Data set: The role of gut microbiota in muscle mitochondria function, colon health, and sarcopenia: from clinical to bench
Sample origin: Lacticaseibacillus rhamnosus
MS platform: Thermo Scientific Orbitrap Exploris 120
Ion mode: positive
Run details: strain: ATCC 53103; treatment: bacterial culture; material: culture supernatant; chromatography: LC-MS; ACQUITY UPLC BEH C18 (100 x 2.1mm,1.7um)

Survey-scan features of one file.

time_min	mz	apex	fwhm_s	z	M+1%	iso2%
4.28	271.2	2.5e6	5	-	-	-
4.28	517.2	1.4e6	3	-	-	-
4.28	403.7	1.1e6	4	-	-	-
4.28	709.9	9.9e5	4	-	-	-
4.28	548.3	9.7e5	5	1	32	-
4.28	710.4	8.0e5	3	-	-	-
4.28	889.4	7.5e5	3	1	46	-
4.28	460.2	7.5e5	3	-	-	-
4.28	517.7	5.9e5	4	-	-	-
4.28	806.4	5.8e5	3	1	56	-
4.28	377.7	5.6e5	3	-	-	-
4.28	795.9	5.5e5	6	-	-	-
4.28	639.8	4.7e5	7	-	-	-
4.29	347.2	3.7e6	3	1	12	-
4.29	610.8	2.5e6	4	1	25	-
4.29	743.4	2.4e6	3	1	35	9
4.29	580.3	1.8e6	4	1	19	-
4.29	402.2	1.4e6	5	-	-	-
4.29	580.8	1.3e6	3	-	-	-
4.29	346.2	1.2e6	3	-	-	-
4.29	577.2	1.0e6	3	-	-	-
4.29	255.1	9.8e5	6	-	-	-
4.29	584.2	9.4e5	3	-	-	-
4.29	621.8	9.1e5	5	-	-	-
4.29	386.2	6.2e5	7	-	-	-
4.29	622.3	6.0e5	3	-	-	-
4.29	772.3	5.2e5	5	-	-	-
4.29	886.4	5.1e5	4	-	-	-
4.29	591.3	4.9e5	5	-	-	-
4.30	446.7	7.7e6	4	1	17	-
4.30	601.3	6.2e6	3	1	23	-
4.30	601.8	3.6e6	3	-	-	-
4.30	447.2	3.5e6	4	-	-	-
4.30	722.3	2.4e6	3	1	36	-
4.30	427.2	2.4e6	4	1	12	-
4.30	938.4	2.3e6	3	1	53	-
4.30	619.3	2.1e6	3	-	-	-
4.30	684.3	2.0e6	4	1	33	-
4.30	684.8	1.8e6	3	-	-	-
4.30	882.4	1.5e6	3	1	40	-
4.30	562.3	1.5e6	5	1	39	-
4.30	662.8	1.5e6	7	1	39	-
4.30	619.8	1.2e6	4	-	-	-
4.30	663.3	1.1e6	7	-	-	-
4.30	410.2	1.0e6	12	-	-	-
4.30	427.7	1.0e6	4	-	-	-
4.30	649.8	9.0e5	3	-	-	-
4.30	519.2	7.2e5	4	-	-	-
4.30	892.5	5.8e5	3	-	-	-
4.30	767.9	5.7e5	3	-	-	-
4.30	618.3	5.7e5	3	-	-	-
4.30	670.8	5.6e5	3	-	-	-
4.30	650.3	5.6e5	4	-	-	-
4.30	738.4	4.6e5	5	-	-	-
4.31	631.3	3.6e6	3	1	38	10
4.31	712.4	2.3e6	3	1	35	8
4.31	356.7	1.9e6	5	-	-	-
4.31	305.2	9.1e5	5	-	-	-
4.31	670.3	7.8e5	3	1	55	-
4.31	357.2	6.6e5	5	-	-	-
4.31	767.4	6.1e5	7	1	48	-
4.31	831.3	6.0e5	3	1	73	-
4.31	377.2	5.6e5	3	-	-	-
4.32	257.2	1.1e6	4	-	-	-
4.32	983.4	6.4e5	5	1	57	-
4.32	1096.5	6.2e5	3	-	-	-
4.32	376.2	5.0e5	4	-	-	-
4.32	810.4	5.0e5	5	-	-	-
4.32	83.5	4.8e5	3	-	-	-
4.32	640.3	4.8e5	3	-	-	-
4.32	793.4	4.7e5	7	-	-	-
4.34	462.2	5.9e6	4	1	23	4
4.34	272.2	4.4e6	4	-	-	-
4.34	851.9	4.2e6	4	1	40	24
4.34	620.3	2.0e6	3	1	28	-
4.34	397.7	1.5e6	3	-	-	-
4.34	794.3	1.1e6	3	1	35	-
4.34	620.8	1.1e6	3	-	-	-
4.34	854.9	9.2e5	4	-	-	-
4.34	736.3	8.6e5	4	1	24	-
4.34	616.3	8.2e5	3	1	27	-
4.34	957.0	7.1e5	3	1	37	-
4.34	956.5	7.0e5	3	1	66	-
4.34	438.2	6.6e5	5	-	-	-
4.34	398.2	6.3e5	3	-	-	-
4.34	792.9	5.5e5	3	1	51	-
4.35	782.4	7.1e6	3	1	21	-
4.35	380.2	4.6e6	4	1	18	-
4.35	544.3	4.1e6	3	1	24	-
4.35	289.1	3.7e6	5	-	-	-
4.35	851.4	3.4e6	4	1	85	-
4.35	932.5	2.1e6	3	1	48	20
4.35	843.4	1.9e6	4	1	31	22
4.35	842.9	1.5e6	3	1	77	-
4.35	474.2	8.2e5	3	-	-	-
4.35	136.6	5.3e5	5	-	-	-
4.35	404.7	5.1e5	5	-	-	-
4.35	475.2	4.7e5	4	-	-	-
4.36	524.8	5.8e6	4	1	21	-
4.36	407.0	5.6e6	3	-	-	-
